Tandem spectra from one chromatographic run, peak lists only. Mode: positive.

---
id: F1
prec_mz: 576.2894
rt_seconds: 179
mz: [576.2870,574.3346,560.2442,459.2123,457.7226,429.2397,390.1679,348.1616,320.1741,304.1828,245.0811,217.1189,205.0962,189.1243,129.1013,110.0709,86.0982,84.0804]
height: [100,35,19,24,19,20,20,49,27,20,20,19,24,19,26,37,24,24]

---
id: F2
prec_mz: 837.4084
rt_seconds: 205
mz: [837.4092,821.3872,820.3826,795.4048,794.4011,672.3328,655.3082,629.3307,624.2682,623.2723,573.2895,521.2337,521.2020,515.2480,497.2335,441.1762,358.1796,284.0851]
height: [100,15,44,16,16,23,22,19,16,23,36,16,16,42,17,19,16,16]

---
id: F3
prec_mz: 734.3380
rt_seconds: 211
mz: [734.3351,731.3954,730.4154,608.8188,573.2908,555.2808,545.2867,527.2877,510.2617,474.2230,427.2223,372.1805,269.1386,263.1380,243.1352,240.1358,129.1010,86.0975]
height: [96,65,39,34,100,36,47,37,52,40,34,35,33,33,40,38,51,42]

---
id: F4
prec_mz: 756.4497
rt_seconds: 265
mz: [625.3596,558.3333,557.3285,556.3316,493.3276,492.3223,471.2807,426.2323,425.2386,397.2469,361.2225,310.2150,298.1789,233.1772,227.1741,213.1573,197.1295,86.0956]
height: [23,36,39,100,25,27,25,25,39,28,23,34,61,23,25,27,77,34]

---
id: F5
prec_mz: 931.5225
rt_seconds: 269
mz: [931.5236,800.4324,784.4357,783.4146,782.4138,754.4342,746.4049,745.4250,669.3322,600.3164,559.3469,555.2896,543.2278,502.2644,486.2704,373.1884,272.1774,159.0923]
height: [100,28,32,31,92,27,27,45,26,36,35,25,30,26,32,60,27,26]

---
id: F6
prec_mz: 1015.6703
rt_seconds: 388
mz: [1015.6713,1013.6691,566.3104,544.3422,542.3250,523.3609,522.3586,521.3439,520.3419,518.3248,508.3355,502.3395,497.3424,496.3420,494.3285,185.0766,184.0737,104.1062]
height: [38,10,8,6,26,10,7,18,71,16,6,7,25,95,6,7,100,6]

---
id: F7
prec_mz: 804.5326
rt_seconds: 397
mz: [545.3286,544.3293,542.3123,534.2938,522.3580,520.3308,519.3235,519.2521,518.3188,496.3479,460.2546,459.2487,362.1501,215.1719,199.1089,184.0730,102.0531,93.0764]
height: [26,22,11,10,15,27,23,9,100,12,22,40,12,9,10,35,10,14]

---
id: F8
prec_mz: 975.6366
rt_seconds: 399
mz: [630.6367,523.3642,522.3524,520.3388,519.3276,518.3248,497.4220,497.3428,496.3404,455.2941,454.2909,410.1376,339.2922,313.2766,186.0762,184.1025,184.0736,136.0786]
height: [6,14,25,27,11,24,6,25,100,8,16,5,6,24,7,9,51,5]

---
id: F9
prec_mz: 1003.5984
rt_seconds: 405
mz: [546.3601,524.3625,524.2925,523.3575,522.3560,497.3458,496.3412,482.3585,482.3153,481.3135,480.3096,476.2722,462.2961,340.2960,339.2900,185.0764,184.0733,104.1067]
height: [5,7,10,20,76,10,16,8,6,24,84,6,8,15,100,6,42,5]

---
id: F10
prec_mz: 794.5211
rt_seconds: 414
mz: [608.5714,607.6367,607.5660,606.6473,606.5516,605.5411,592.3287,545.3417,544.3394,524.3584,523.3585,522.3588,518.3379,485.2730,440.3102,339.2886,184.0747,104.1089]
height: [12,20,15,14,26,56,12,45,92,13,28,76,13,28,16,22,100,13]

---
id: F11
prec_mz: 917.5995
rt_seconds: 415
mz: [546.3369,545.3425,544.3412,523.3696,522.3564,482.3572,482.3146,481.3124,480.3082,463.3185,462.2997,440.3119,439.3077,438.2987,340.2926,339.2913,184.0743,120.0844]
height: [9,15,35,9,12,16,21,28,100,15,15,27,11,57,18,50,9,9]

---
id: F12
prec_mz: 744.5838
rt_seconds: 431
mz: [744.5884,606.5570,605.6740,605.5498,603.5330,489.7260,436.2532,421.2319,339.2952,279.2267,279.1802,227.2027,186.0775,184.0738,136.0763,104.1072,86.0983,77.0363]
height: [8,3,4,10,13,3,3,7,5,4,3,5,3,100,3,4,5,4]

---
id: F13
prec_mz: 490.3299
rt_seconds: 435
mz: [490.3321,472.3137,437.8528,353.3060,322.3115,318.3207,276.2714,256.1184,208.2176,205.0715,177.1668,176.0889,162.1328,160.2048,136.0740,123.1181,98.9832,96.0942]
height: [22,18,17,100,25,42,14,17,14,14,18,15,16,14,16,14,15,17]

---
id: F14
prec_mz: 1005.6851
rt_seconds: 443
mz: [776.4248,526.2936,525.3772,524.3719,522.3607,515.7396,483.3264,482.3276,464.3163,446.3084,421.2633,414.1683,341.3077,265.2785,216.0713,184.0745,105.1204,104.1075]
height: [7,13,26,100,7,6,25,59,10,6,6,8,30,8,8,14,8,7]

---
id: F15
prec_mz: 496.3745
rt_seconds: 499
mz: [494.5667,494.3623,476.3513,341.3573,340.4177,340.3582,324.3578,323.3505,322.3476,307.1738,242.2839,204.1374,184.0735,140.0704,123.1138,121.0645,118.0900,98.9859]
height: [83,13,7,8,5,33,7,49,100,6,9,8,17,9,8,8,9,13]

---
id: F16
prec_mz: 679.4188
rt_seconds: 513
mz: [679.4194,496.4045,495.4106,380.2908,379.2803,364.2913,353.2624,325.2867,323.2179,323.1803,322.2449,321.2411,321.2009,319.2614,283.2806,271.8326,219.1809,184.0729]
height: [100,8,6,10,10,6,10,6,7,8,7,47,6,6,6,6,6,28]

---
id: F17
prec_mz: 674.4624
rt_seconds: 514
mz: [528.3276,527.3008,471.2367,433.1872,415.1781,379.3583,379.2770,335.2166,324.1894,323.1879,322.2422,321.2427,319.2625,319.2286,317.2537,267.1232,184.0741,149.0638]
height: [17,31,37,20,19,17,41,25,39,89,27,55,22,23,17,100,98,18]

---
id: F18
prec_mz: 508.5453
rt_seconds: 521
mz: [508.5448,452.3298,447.2685,354.3736,336.3608,284.2958,259.2844,254.2866,248.1312,202.1220,197.0816,179.0707,172.1652,151.0744,140.0668,121.0624,77.0504,47.9752]
height: [100,9,9,13,14,13,8,8,15,9,15,20,8,8,9,8,8,8]

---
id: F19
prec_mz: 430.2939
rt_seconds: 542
mz: [430.2940,324.3311,318.1683,286.1180,263.2007,246.0866,242.0990,195.0753,167.0688,153.0957,149.0602,143.1149,122.1057,121.0601,118.0866,97.0941,95.0856,80.0577]
height: [100,19,32,15,13,15,15,17,15,14,32,14,12,13,13,17,15,15]

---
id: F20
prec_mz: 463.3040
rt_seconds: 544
mz: [463.3049,461.3596,406.7758,336.9863,323.2732,276.1231,214.2501,193.0084,192.1064,191.1020,183.0116,167.9682,159.1224,156.1400,155.0663,118.0831,110.9317,89.0590]
height: [100,57,35,51,37,40,38,41,38,38,37,45,44,38,37,55,39,36]

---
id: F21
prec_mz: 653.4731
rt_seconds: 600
mz: [651.4544,650.4573,538.3351,422.2960,311.1716,310.1640,293.1585,292.1570,287.3252,286.3139,275.1518,274.1432,264.2710,256.1347,246.1510,228.1382,151.0822,101.0705]
height: [13,14,14,17,16,39,32,100,17,49,26,44,16,17,24,33,14,29]

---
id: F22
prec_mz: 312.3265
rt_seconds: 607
mz: [312.3287,271.1638,207.1436,200.1007,199.0672,193.1934,189.1150,175.0688,172.0869,170.0719,163.0963,154.9723,149.0610,131.0911,116.1227,116.1055,105.0735,95.9560]
height: [100,14,18,12,12,26,15,18,12,16,12,18,14,12,14,17,15,12]

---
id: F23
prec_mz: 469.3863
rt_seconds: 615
mz: [469.3861,467.5402,467.4995,466.5333,466.5032,451.5179,450.4607,378.9129,368.2628,340.3677,313.3232,271.2821,270.3106,185.1691,102.0904,97.0985,93.0688,88.0730]
height: [100,20,13,35,31,5,5,5,4,5,4,5,4,5,4,4,5,5]

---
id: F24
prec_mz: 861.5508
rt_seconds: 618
mz: [861.5453,731.4147,638.3066,637.3024,619.2920,583.3590,582.2504,581.2319,564.2263,563.2251,538.5439,528.3008,527.3016,526.0057,471.2375,416.1765,415.1760,184.0727]
height: [16,18,21,30,25,16,17,43,17,24,18,43,100,15,72,29,96,56]

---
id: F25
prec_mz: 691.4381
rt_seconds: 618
mz: [691.4366,689.4811,688.4793,633.4211,610.4578,571.3952,519.2944,326.1622,325.1646,308.1500,307.1576,269.1020,252.0989,251.0926,233.0849,184.0724,131.0842,125.0601]
height: [100,14,25,9,10,12,9,11,9,15,10,14,22,14,12,39,9,8]

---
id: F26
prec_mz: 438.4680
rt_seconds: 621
mz: [438.4723,420.4554,419.3809,394.3116,353.3227,340.1168,276.2682,242.2906,241.2243,241.1625,228.2303,227.2632,226.2539,214.2527,186.2255,154.1589,137.0962,95.0875]
height: [100,12,11,10,11,12,12,12,10,12,16,15,11,10,13,11,15,16]

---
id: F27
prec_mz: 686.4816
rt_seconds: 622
mz: [628.4570,494.3418,326.1657,325.1629,311.1172,308.1454,307.1476,270.1085,269.1028,252.0945,251.0903,234.1510,233.0799,223.0981,218.1516,215.0732,205.0868,184.0762]
height: [13,12,13,21,10,24,12,15,74,14,100,11,25,19,14,11,41,11]

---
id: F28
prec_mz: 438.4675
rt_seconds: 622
mz: [438.4663,348.3407,333.2158,272.1468,246.2359,228.2287,226.2484,215.2517,202.0961,184.1694,155.0437,152.0804,145.0999,132.0976,124.0882,123.0430,117.1077,95.0952]
height: [100,8,9,9,9,8,16,8,8,8,8,8,8,8,8,8,8,8]

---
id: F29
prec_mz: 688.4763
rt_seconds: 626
mz: [688.4721,686.4570,685.4265,628.4597,549.4879,519.2990,326.1651,325.1669,308.1516,279.1537,269.1009,252.0972,251.0916,236.1053,233.0799,205.0875,185.0788,184.0750]
height: [91,21,16,37,14,16,21,23,28,15,67,16,100,14,18,17,13,20]

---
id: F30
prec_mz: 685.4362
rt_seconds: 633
mz: [685.4359,665.4741,641.5405,628.4495,609.3927,608.4758,553.3398,552.3298,519.3749,430.2581,309.1515,308.1526,302.2087,262.1471,251.0957,195.0019,184.0742,101.0717]
height: [100,16,11,11,16,11,11,19,13,12,18,28,19,12,11,11,13,19]

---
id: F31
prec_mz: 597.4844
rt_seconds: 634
mz: [595.4573,488.3061,282.2812,282.1331,281.1437,265.1229,264.1231,236.1280,225.0766,207.0667,197.0810,190.1207,179.0729,150.0894,148.0096,121.1040,119.0846,105.1102]
height: [36,25,17,26,23,17,100,28,91,52,17,26,25,28,17,22,16,16]

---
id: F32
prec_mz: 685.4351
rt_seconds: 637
mz: [685.4347,683.5330,665.4591,609.3981,608.3907,580.3729,553.3345,553.1779,552.3380,497.2628,496.2698,435.7054,265.1133,238.2515,201.1255,193.1547,184.0710,101.0696]
height: [100,4,8,7,4,4,10,4,13,7,6,4,4,4,4,4,8,5]

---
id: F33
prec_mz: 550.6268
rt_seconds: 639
mz: [550.6277,549.0156,547.3354,492.5456,394.3988,335.3535,315.3063,285.2614,283.3107,283.2806,268.3066,264.2726,254.2834,252.2713,226.2605,207.1007,198.1204,184.0733]
height: [100,10,12,17,10,11,12,11,10,10,13,20,14,13,10,9,13,12]

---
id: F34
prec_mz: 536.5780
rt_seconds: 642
mz: [536.5757,534.5938,533.5432,533.3984,521.4161,493.5563,479.5432,390.3471,302.3158,284.2962,282.3125,210.1527,149.1338,110.0958,101.0677,93.1303,85.0255,81.0694]
height: [100,11,9,9,9,12,9,9,11,21,15,9,10,9,10,9,10,13]

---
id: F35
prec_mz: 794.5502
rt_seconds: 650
mz: [735.5352,665.4590,664.4543,663.4559,662.7553,608.4855,608.3948,607.3910,606.5518,605.5499,552.3307,551.3322,495.2657,185.0755,184.0739,132.1048,130.1583,130.0956]
height: [5,11,22,43,5,5,15,48,7,6,6,20,6,7,100,8,12,5]

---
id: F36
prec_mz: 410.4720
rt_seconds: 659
mz: [410.4749,407.3533,396.3950,279.1040,250.1855,233.1398,223.1689,220.0735,214.2543,204.1050,203.1916,183.1703,158.1035,151.1189,139.1124,137.0964,109.1023,83.0846]
height: [100,11,12,13,12,14,11,11,14,15,14,11,11,12,11,14,12,13]

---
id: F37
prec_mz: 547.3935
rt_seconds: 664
mz: [547.3944,545.5308,545.4300,544.4268,531.4442,417.3425,398.3764,372.1941,365.8135,343.8623,284.2812,278.1702,184.0722,175.0931,166.0837,136.0229,121.0971,106.0884]
height: [90,62,100,61,52,47,53,49,49,52,66,48,47,52,49,50,46,57]

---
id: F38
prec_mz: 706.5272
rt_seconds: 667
mz: [706.5242,663.4484,607.3851,595.4095,564.5368,563.5452,562.5200,365.2611,364.2614,351.1704,340.2911,339.2866,308.3003,291.2348,265.2728,241.0717,185.0761,184.0739]
height: [27,12,38,11,10,14,17,14,10,11,18,37,14,10,15,12,25,100]

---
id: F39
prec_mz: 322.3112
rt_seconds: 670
mz: [322.3097,320.1710,305.2368,302.1123,265.2594,240.1239,226.0917,210.1299,195.1409,195.0937,178.1210,151.0726,149.0733,137.0953,133.0995,125.0648,110.0619,78.9747]
height: [100,15,13,12,12,12,13,14,14,14,17,12,12,12,17,12,28,12]

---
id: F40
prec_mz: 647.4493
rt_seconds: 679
mz: [647.4515,535.3287,490.3478,423.1963,416.2791,406.2241,378.2271,364.1546,322.1659,304.1550,286.1382,264.2683,211.0576,210.1152,210.0863,190.1266,186.1415,182.0500]
height: [100,15,7,7,7,5,6,5,9,8,6,6,15,5,7,6,6,5]

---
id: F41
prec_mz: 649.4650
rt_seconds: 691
mz: [649.4614,647.5751,647.4487,590.4413,589.4426,539.3704,537.3414,536.3307,535.3288,477.4036,477.3195,423.1938,405.1813,282.2274,264.2699,214.0811,213.0750,149.0600]
height: [100,8,77,23,20,8,27,12,22,8,8,8,8,7,11,10,27,11]

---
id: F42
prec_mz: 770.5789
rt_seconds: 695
mz: [770.5746,768.3974,709.5081,631.4999,629.5462,335.1387,325.0951,321.3246,307.0838,283.2604,269.1025,253.0991,191.1460,184.0737,132.1036,120.9683,97.0085,95.0818]
height: [8,8,8,7,12,8,13,8,11,8,14,7,8,100,8,9,8,9]

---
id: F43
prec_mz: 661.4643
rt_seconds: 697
mz: [661.4694,659.5241,657.7935,607.4167,573.3641,551.3254,550.3432,390.3548,307.0937,291.2415,226.0796,225.0733,205.1371,179.0689,150.0601,130.1051,124.0840,109.0927]
height: [100,15,12,13,12,15,21,10,14,10,18,12,12,11,10,10,12,14]

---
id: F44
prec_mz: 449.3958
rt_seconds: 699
mz: [447.3050,401.3730,378.3725,297.3417,282.2607,256.2691,233.2363,228.2320,227.2014,207.1747,178.0914,177.0927,168.1406,139.0723,119.0583,109.0988,95.0933,81.0710]
height: [47,44,54,42,44,69,40,100,43,38,37,37,38,40,47,38,50,40]

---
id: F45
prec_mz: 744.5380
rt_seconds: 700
mz: [744.5382,687.4886,631.3994,606.4368,605.5489,604.5439,603.5293,581.4695,520.5126,339.2827,311.0992,308.1482,269.1032,251.0907,240.1818,184.0743,111.0488,95.0875]
height: [54,8,10,7,21,9,18,7,7,7,7,7,22,29,7,100,7,8]

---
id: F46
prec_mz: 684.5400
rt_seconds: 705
mz: [682.5162,681.5131,485.4288,429.3800,374.1685,356.2133,355.2273,264.1252,243.0839,227.0827,226.0823,225.0765,213.0906,207.0627,185.0853,161.0640,156.9134,149.0488]
height: [27,16,12,11,12,20,16,11,12,25,12,100,13,12,14,12,13,11]

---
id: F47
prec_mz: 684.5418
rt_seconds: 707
mz: [684.5456,682.5388,467.3376,355.2079,337.2012,299.1647,264.1271,226.0770,225.0758,207.0724,197.0890,183.0651,179.0716,175.1353,161.0645,133.0854,110.0727,105.0672]
height: [11,21,18,22,14,12,18,12,100,11,20,11,11,11,11,11,12,12]

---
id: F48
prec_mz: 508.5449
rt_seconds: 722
mz: [508.5449,506.5220,494.4839,490.5400,464.3127,459.4767,449.2862,432.3838,395.1490,338.1767,320.6870,282.3143,264.2594,258.2800,256.2668,254.2894,191.1788,140.0446]
height: [100,10,12,13,10,8,8,10,9,9,10,10,11,8,22,9,18,14]

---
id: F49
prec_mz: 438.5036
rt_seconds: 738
mz: [438.5058,406.3661,401.4801,366.3080,308.1499,245.1827,227.0994,226.2615,214.2589,177.1773,135.1225,124.0874,121.1037,118.0929,109.1029,101.0735,83.0608,81.0692]
height: [100,15,16,14,13,11,14,14,11,13,14,16,14,19,15,16,14,16]

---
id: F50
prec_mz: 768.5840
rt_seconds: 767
mz: [701.5045,625.5073,513.2365,506.3695,396.2004,207.1375,191.1787,185.0787,184.0738,167.9757,164.0112,146.9841,121.0578,113.0605,107.0838,101.0655,70.9183,46.9684]
height: [13,16,12,12,13,14,13,25,100,14,13,12,12,16,11,13,16,15]

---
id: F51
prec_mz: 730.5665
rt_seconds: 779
mz: [727.5298,589.5516,393.2949,340.2889,339.2891,338.2764,337.2736,312.3236,246.2270,227.1987,206.9433,185.0779,184.0743,149.1338,140.0847,123.1204,109.0990,107.0883]
height: [12,32,11,19,41,17,49,11,12,14,12,19,100,11,11,13,11,13]

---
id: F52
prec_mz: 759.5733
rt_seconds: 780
mz: [759.5751,756.5468,717.4848,662.6509,617.5954,614.5483,496.3290,417.2256,392.2908,363.2878,307.2958,271.0972,249.2305,185.0772,184.0739,146.9835,124.0840,104.1058]
height: [16,8,7,9,9,8,8,8,10,11,9,9,8,9,100,8,11,8]

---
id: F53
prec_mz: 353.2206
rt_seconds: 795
mz: [340.8305,271.1220,256.1252,233.1246,232.1494,231.1278,230.1839,230.1413,229.8492,218.8809,190.0987,189.1188,177.1036,173.0734,149.0736,148.0882,124.0878,83.0629]
height: [8,9,8,8,14,23,8,81,9,8,12,14,10,8,11,100,34,8]

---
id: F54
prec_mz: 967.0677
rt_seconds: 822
mz: [930.9370,923.0110,922.0114,844.5042,791.9210,784.5152,781.9339,779.2737,667.7466,364.9248,328.9085,327.8998,260.8997,238.0824,236.9153,210.0776,160.9656,96.0397]
height: [17,31,100,19,12,27,18,16,14,12,13,14,12,14,14,14,12,13]

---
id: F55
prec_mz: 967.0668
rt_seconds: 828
mz: [955.6442,940.5140,924.0148,923.0142,922.0120,863.0849,807.1418,802.6696,723.6688,700.0737,671.3832,509.0931,458.1354,379.0753,315.8958,243.0307,131.9915,83.0827]
height: [9,11,19,15,100,16,11,11,10,17,13,11,9,9,10,9,9,9]

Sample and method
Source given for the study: Pseudomonas aeruginosa group
MS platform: maXis
Health: cystic fibrosis
Material: sputum (uncultured)
Project: WinCF pH Experiments
Repository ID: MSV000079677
